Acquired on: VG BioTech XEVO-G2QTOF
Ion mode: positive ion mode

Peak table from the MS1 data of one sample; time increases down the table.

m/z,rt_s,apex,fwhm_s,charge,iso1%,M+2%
188.955,504,1.8e2,3,-,-,-
186.955,504,1.6e2,2,-,-,-
91.500,504,1.6e2,2,-,-,-
223.994,504,1.5e2,2,-,-,-
171.142,504,1.4e2,1,-,-,-
211.166,504,1.3e2,2,-,-,-
131.533,505,1.9e2,2,-,-,-
130.049,505,1.9e2,5,-,-,-
141.979,505,1.2e2,2,-,-,-
279.229,506,3.1e2,3,-,-,-
297.240,506,2.6e2,2,-,-,-
147.932,506,1.7e2,3,-,-,-
224.160,506,1.4e2,2,-,-,-
102.031,506,1.2e2,3,-,-,-
186.951,506,1.1e2,2,-,-,-
148.062,506,2.2e2,2,-,-,-
147.929,506,1.4e2,2,-,-,-
171.146,506,1.3e2,2,-,-,-
284.905,506,1.1e2,4,-,-,-
140.996,506,1.9e2,3,-,-,-
158.989,506,1.8e2,2,-,-,-
149.929,506,1.2e2,3,-,-,-
186.185,506,1.1e2,2,-,-,-
151.039,506,1.4e2,2,-,-,-
251.200,506,1.1e2,3,-,-,-
142.124,507,1.6e2,1,-,-,-
223.990,507,1.8e2,2,-,-,-
91.504,507,1.5e2,4,-,-,-
295.221,507,1.3e2,2,-,-,-
449.101,507,1.3e2,2,-,-,-
131.532,507,1.8e2,1,-,-,-
186.983,508,1.7e2,4,-,-,-
190.959,508,1.5e2,3,-,-,-
195.989,508,1.3e2,2,-,-,-
279.233,508,2.9e2,2,-,-,-
163.039,508,3.4e2,6,-,-,-
169.978,508,1.1e2,3,-,-,-
90.507,508,3.8e2,7,-,-,-
141.978,508,1.1e2,2,-,-,-
142.121,509,1.9e2,4,-,-,-
269.214,509,1.3e2,1,-,-,-
224.163,509,2.0e2,1,-,-,-
449.109,509,1.8e2,5,-,-,-
113.016,509,1.7e2,6,-,-,-
165.983,509,1.3e2,6,-,-,-
160.096,509,1.1e2,2,-,-,-
342.299,509,1.3e2,3,-,-,-
335.201,510,2.5e2,6,-,-,-
91.508,510,1.1e2,5,-,-,-
279.231,511,3.5e2,9,-,-,-
110.019,511,2.3e2,4,-,-,-
186.980,511,2.3e2,7,-,-,-
188.959,511,1.4e2,3,-,-,-
295.233,511,1.3e2,7,-,-,-
102.033,512,1.3e2,4,-,-,-
94.046,512,1.3e2,3,-,-,-
181.123,512,1.5e2,4,-,-,-
160.098,512,1.2e2,3,-,-,-
181.152,512,1.1e2,2,-,-,-
169.981,512,1.2e2,3,-,-,-
518.324,512,3.6e2,3,1,34,-
223.988,512,1.7e2,1,-,-,-
156.992,512,1.4e2,2,-,-,-
564.401,513,1.3e2,2,-,-,-
149.928,513,2.1e2,2,-,-,-
140.993,513,1.5e2,3,-,-,-
142.123,513,1.4e2,2,-,-,-
158.987,514,1.8e2,2,-,-,-
335.193,514,1.2e2,3,-,-,-
113.013,514,2.3e2,1,-,-,-
213.186,514,1.6e2,5,-,-,-
141.983,514,1.4e2,2,-,-,-
190.959,514,1.4e2,5,-,-,-
449.114,514,1.2e2,1,-,-,-
91.505,514,1.5e2,2,-,-,-
353.203,514,1.1e2,2,-,-,-
153.125,514,1.3e2,1,-,-,-
381.082,515,2.1e2,3,-,-,-
353.264,515,1.6e2,1,-,-,-
224.167,515,2.0e2,1,-,-,-
223.989,515,1.4e2,2,-,-,-
422.233,515,1.5e2,3,-,-,-
467.233,515,1.7e2,1,-,-,-
143.957,515,1.1e2,3,-,-,-
293.208,516,1.2e2,2,-,-,-
280.232,516,1.1e2,2,-,-,-
110.021,516,1.9e2,2,-,-,-
148.058,516,1.8e2,2,-,-,-
160.984,516,1.1e2,1,-,-,-
158.960,516,3.6e2,3,-,-,-
224.161,516,2.5e2,1,-,-,-
506.208,516,1.2e2,3,-,-,-
94.045,516,2.4e2,1,-,-,-
99.081,516,1.2e2,4,-,-,-
91.503,516,2.6e2,7,-,-,-
403.228,516,1.5e2,2,-,-,-
141.982,517,2.2e2,3,-,-,-
142.124,517,1.5e2,2,-,-,-
99.512,517,1.3e2,2,-,-,-
297.242,517,3.2e2,2,-,-,-
130.965,517,1.5e2,2,-,-,-
513.294,517,1.3e2,1,-,-,-
128.109,517,1.2e2,1,-,-,-
512.307,517,3.0e2,4,1,35,-
182.961,517,1.8e2,5,-,-,-
199.169,518,1.5e2,3,-,-,-
128.951,518,1.3e2,1,-,-,-
140.994,518,2.1e2,2,-,-,-
223.991,518,1.2e2,2,-,-,-
527.194,518,1.1e2,2,-,-,-
421.247,518,1.9e2,2,-,-,-
342.302,518,1.8e2,1,-,-,-
449.113,519,1.7e2,4,-,-,-
227.204,519,1.3e2,2,-,-,-
188.959,519,1.1e2,3,-,-,-
142.125,519,2.2e2,2,-,-,-
213.183,519,1.9e2,3,-,-,-
297.246,519,1.8e2,2,-,-,-
281.255,519,1.6e2,2,-,-,-
224.165,519,2.1e2,4,-,-,-
102.032,519,1.4e2,1,-,-,-
329.257,519,1.2e2,2,-,-,-
293.217,519,1.2e2,3,-,-,-
163.039,520,3.0e2,7,-,-,-
186.981,520,2.8e2,8,-,-,-
156.990,520,2.3e2,5,-,-,-
251.201,520,1.5e2,5,-,-,-
335.188,520,1.3e2,4,-,-,-
113.017,522,2.4e2,4,-,-,-
281.244,522,2.0e2,6,-,-,-
110.019,522,2.0e2,5,-,-,-
142.120,522,1.5e2,3,-,-,-
94.043,522,1.4e2,3,-,-,-
188.955,522,1.1e2,4,-,-,-
518.328,522,4.0e2,4,-,-,-
295.227,522,1.1e2,4,-,-,-
381.076,522,1.1e2,3,-,-,-
223.987,522,2.2e2,6,-,-,-
140.991,522,1.3e2,4,-,-,-
153.127,522,1.1e2,2,-,-,-
149.928,522,1.7e2,4,-,-,-
140.998,522,1.3e2,4,-,-,-
115.963,523,1.2e2,6,-,-,-
132.532,523,1.2e2,2,-,-,-
169.974,523,1.1e2,2,-,-,-
335.206,523,1.9e2,3,-,-,-
449.102,523,1.7e2,1,-,-,-
110.023,523,1.1e2,1,-,-,-
518.318,523,1.7e2,2,1,39,-
223.995,523,1.7e2,1,-,-,-
113.013,523,1.6e2,1,-,-,-
141.984,524,2.5e2,6,-,-,-
158.964,524,1.7e2,1,-,-,-
160.096,524,1.4e2,1,-,-,-
195.994,524,1.5e2,2,-,-,-
147.932,524,1.3e2,1,-,-,-
149.932,524,1.2e2,6,-,-,-
158.955,524,1.5e2,2,-,-,-
156.994,524,1.2e2,5,-,-,-
455.282,524,1.4e2,1,-,-,-
329.252,524,1.2e2,5,-,-,-
284.910,525,1.3e2,2,-,-,-
165.982,525,1.2e2,2,-,-,-
112.519,525,2.6e2,7,-,-,-
113.016,525,2.3e2,3,-,-,-
227.201,525,1.8e2,3,-,-,-
169.980,525,1.6e2,1,-,-,-
523.284,525,1.4e2,2,-,-,-
437.255,525,1.3e2,1,-,-,-
223.065,525,1.2e2,1,-,-,-
90.497,525,1.1e2,2,-,-,-
102.032,525,2.1e2,1,-,-,-
158.964,526,2.4e2,1,-,-,-
169.977,526,1.4e2,1,-,-,-
335.196,526,1.6e2,2,-,-,-
131.534,526,1.6e2,2,-,-,-
186.983,527,2.5e2,2,-,-,-
163.036,527,3.4e2,2,-,-,-
140.993,527,2.2e2,2,-,-,-
190.957,527,1.8e2,2,-,-,-
153.124,527,1.3e2,4,-,-,-
91.507,527,1.8e2,2,-,-,-
449.108,527,1.5e2,4,-,-,-
335.200,527,1.6e2,3,-,-,-
171.149,528,1.2e2,3,-,-,-
163.040,528,3.8e2,3,-,-,-
102.035,528,1.5e2,2,-,-,-
186.980,528,2.5e2,6,-,-,-
279.237,529,2.9e2,3,-,-,-
224.167,529,2.4e2,1,-,-,-
147.931,529,1.5e2,2,-,-,-
128.107,529,1.2e2,1,-,-,-
113.015,530,2.7e2,2,-,-,-
140.997,530,1.4e2,1,-,-,-
190.959,530,1.2e2,1,-,-,-
449.108,530,1.4e2,1,-,-,-
102.033,530,1.1e2,3,-,-,-
223.986,530,2.5e2,2,-,-,-
149.931,530,1.1e2,4,-,-,-
227.201,530,1.3e2,3,-,-,-
282.249,530,1.1e2,2,-,-,-
225.191,531,1.3e2,5,-,-,-
251.206,531,1.4e2,3,-,-,-
111.522,532,3.6e2,5,-,-,-
131.534,532,2.1e2,3,-,-,-
176.089,532,1.8e2,3,-,-,-
199.171,532,1.2e2,3,-,-,-
110.019,533,2.6e2,3,-,-,-
89.508,533,1.2e2,3,-,-,-
188.961,533,1.1e2,4,-,-,-
130.050,533,3.1e2,6,-,-,-
335.197,533,2.1e2,3,-,-,-
329.255,533,1.3e2,1,-,-,-
295.232,533,1.1e2,3,-,-,-
224.162,534,2.9e2,3,-,-,-
156.991,534,1.8e2,3,-,-,-
449.106,534,1.8e2,1,-,-,-
102.034,534,1.3e2,2,-,-,-
279.232,534,3.7e2,9,-,-,-
171.145,534,1.8e2,1,-,-,-
114.019,534,1.3e2,1,-,-,-
91.504,534,1.8e2,3,-,-,-
142.122,534,2.0e2,7,-,-,-
109.101,535,1.2e2,1,-,-,-
223.985,535,1.2e2,2,-,-,-
437.278,535,1.2e2,2,-,-,-
149.933,535,1.3e2,3,-,-,-
178.990,535,1.4e2,2,-,-,-
437.266,536,1.3e2,3,-,-,-
90.504,536,3.7e2,4,-,-,-
113.019,536,2.5e2,3,-,-,-
281.247,536,1.7e2,3,-,-,-
224.165,536,3.1e2,2,-,-,-
355.103,536,1.3e2,3,-,-,-
91.501,536,1.2e2,2,-,-,-
255.231,537,1.2e2,3,-,-,-
335.195,537,3.1e2,1,-,-,-
182.960,537,1.2e2,3,-,-,-
112.521,537,2.2e2,1,-,-,-
141.979,537,1.8e2,2,-,-,-
227.206,537,1.1e2,2,-,-,-
142.987,537,1.1e2,3,-,-,-
140.995,538,2.4e2,5,-,-,-
353.204,538,1.4e2,4,-,-,-
113.017,538,2.8e2,7,-,-,-
186.984,538,2.8e2,2,-,-,-
147.932,538,1.8e2,2,-,-,-
131.534,539,1.6e2,1,-,-,-
435.261,539,1.3e2,3,-,-,-
186.980,539,2.7e2,6,-,-,-
335.197,539,2.3e2,2,-,-,-
160.096,539,1.7e2,3,-,-,-
169.975,539,1.6e2,1,-,-,-
281.245,539,2.5e2,1,-,-,-
182.964,539,1.7e2,1,-,-,-
110.016,539,1.3e2,2,-,-,-
297.241,539,3.7e2,3,-,-,-
112.519,539,3.2e2,2,-,-,-
148.062,539,1.9e2,3,-,-,-
188.959,539,1.5e2,2,-,-,-
153.133,539,1.3e2,3,-,-,-
109.522,539,1.2e2,2,-,-,-
279.230,540,2.8e2,1,-,-,-
139.989,540,3.7e2,3,-,-,-
113.012,540,1.1e2,4,-,-,-
156.992,540,1.8e2,4,-,-,-
153.124,540,1.1e2,3,-,-,-
279.236,541,2.8e2,3,-,-,-
130.052,541,2.0e2,3,-,-,-
142.121,541,1.4e2,7,-,-,-
190.963,541,1.2e2,3,-,-,-
147.931,541,1.2e2,2,-,-,-
176.096,541,1.5e2,3,-,-,-
225.194,541,1.3e2,6,-,-,-
154.989,541,1.1e2,3,-,-,-
223.991,541,2.3e2,3,-,-,-
141.983,541,2.1e2,5,-,-,-
385.343,543,2.0e2,3,-,-,-
94.046,543,1.7e2,4,-,-,-
224.164,543,2.0e2,6,-,-,-
479.310,543,1.8e2,2,-,-,-
190.956,543,1.2e2,2,-,-,-
297.237,544,2.0e2,2,-,-,-
148.059,544,2.0e2,8,-,-,-
337.265,544,1.1e2,2,-,-,-
163.038,544,3.0e2,5,-,-,-
337.278,544,2.5e2,3,-,-,-
149.931,544,1.3e2,3,-,-,-
186.960,544,1.1e2,2,-,-,-
225.185,544,1.1e2,4,-,-,-
91.503,544,2.5e2,2,-,-,-
115.962,544,1.1e2,2,-,-,-
329.250,544,1.1e2,5,-,-,-
158.961,545,2.5e2,6,-,-,-
156.988,545,2.1e2,7,-,-,-
195.994,545,1.1e2,5,-,-,-
284.911,545,1.1e2,2,-,-,-
140.992,546,1.5e2,3,-,-,-
147.932,546,1.2e2,2,-,-,-
353.208,546,1.8e2,1,-,-,-
102.034,546,1.2e2,1,-,-,-
224.165,547,2.2e2,3,-,-,-
147.928,547,1.5e2,3,-,-,-
176.091,547,1.4e2,4,-,-,-
113.101,548,1.1e2,2,-,-,-
522.346,549,1.2e2,5,-,-,-
142.121,549,2.0e2,2,-,-,-
140.991,549,1.3e2,3,-,-,-
225.185,549,1.2e2,1,-,-,-
200.202,549,3.3e2,5,-,-,-
449.102,549,1.1e2,2,-,-,-
165.986,549,1.1e2,4,-,-,-
281.245,550,1.6e2,10,-,-,-
130.048,550,1.7e2,2,-,-,-
131.533,550,1.7e2,1,-,-,-
176.090,550,1.4e2,5,-,-,-
148.059,550,2.6e2,1,-,-,-
521.355,551,2.3e2,3,-,-,-
130.966,551,1.3e2,3,-,-,-
101.068,551,1.2e2,4,-,-,-
190.961,551,1.4e2,2,-,-,-
381.078,551,1.2e2,3,-,-,-
169.976,551,1.2e2,3,-,-,-
94.044,552,2.4e2,3,-,-,-
102.033,552,1.7e2,3,-,-,-
186.974,552,1.3e2,4,-,-,-
140.996,553,1.9e2,4,-,-,-
279.234,553,3.0e2,2,-,-,-
139.983,553,2.4e2,3,-,-,-
110.017,553,1.8e2,3,-,-,-
163.038,553,3.4e2,11,-,-,-
113.099,554,1.1e2,3,-,-,-
112.518,554,2.8e2,2,-,-,-
241.212,554,1.2e2,2,-,-,-
281.258,554,1.3e2,1,-,-,-
160.095,554,1.7e2,7,-,-,-
141.979,554,1.4e2,3,-,-,-
158.961,555,2.8e2,4,-,-,-
297.242,555,1.6e2,2,-,-,-
141.984,555,2.2e2,8,-,-,-
190.956,555,2.1e2,3,-,-,-
158.957,556,1.8e2,2,-,-,-
186.959,556,1.2e2,3,-,-,-
148.058,556,1.6e2,1,-,-,-
156.990,557,2.4e2,1,-,-,-
186.979,557,1.9e2,3,-,-,-
140.989,557,1.2e2,2,-,-,-
297.248,557,1.2e2,2,-,-,-
149.928,557,1.1e2,3,-,-,-
182.962,557,1.2e2,6,-,-,-
140.999,558,1.9e2,2,-,-,-
381.073,558,1.1e2,3,-,-,-
91.501,558,2.5e2,4,-,-,-
311.256,558,1.8e2,4,-,-,-
241.216,558,1.3e2,4,-,-,-
148.061,559,2.0e2,2,-,-,-
449.110,559,1.7e2,7,-,-,-
149.931,559,1.1e2,5,-,-,-
153.125,560,1.2e2,1,-,-,-
147.929,560,1.8e2,4,-,-,-
326.379,560,1.4e2,4,-,-,-
288.634,560,1.1e2,5,-,-,-
521.352,561,3.2e2,3,-,-,-
90.500,561,1.6e2,4,-,-,-
182.985,561,1.1e2,3,-,-,-
160.983,562,1.1e2,3,-,-,-
90.508,563,3.4e2,5,-,-,-
255.233,563,2.3e2,3,-,-,-
190.953,563,1.4e2,4,-,-,-
102.033,563,1.1e2,8,-,-,-
163.038,563,3.8e2,3,-,-,-
223.989,563,1.5e2,4,-,-,-
156.986,563,1.5e2,3,-,-,-
131.533,563,2.4e2,5,-,-,-
148.061,563,2.1e2,4,-,-,-
91.500,563,1.9e2,2,-,-,-
279.224,563,1.5e2,1,-,-,-
225.187,563,1.3e2,3,-,-,-
353.207,563,1.3e2,1,-,-,-
335.193,563,1.1e2,2,-,-,-
281.246,563,2.4e2,6,-,-,-
158.985,563,1.6e2,2,-,-,-
279.237,563,1.5e2,3,-,-,-
284.910,563,1.4e2,2,-,-,-
110.020,564,2.2e2,1,-,-,-
113.014,564,2.0e2,1,-,-,-
114.016,564,1.4e2,3,-,-,-
158.964,564,1.4e2,6,-,-,-
112.518,564,2.7e2,7,-,-,-
158.960,564,1.9e2,2,-,-,-
449.104,564,1.5e2,2,-,-,-
141.983,564,2.4e2,4,-,-,-
113.017,564,3.2e2,7,-,-,-
186.983,565,3.9e2,6,-,-,-
195.994,565,1.5e2,6,-,-,-
160.096,565,1.4e2,4,-,-,-
279.232,565,2.4e2,1,-,-,-
176.091,565,1.2e2,2,-,-,-
91.503,565,2.4e2,4,-,-,-
520.346,565,1.1e2,1,-,-,-
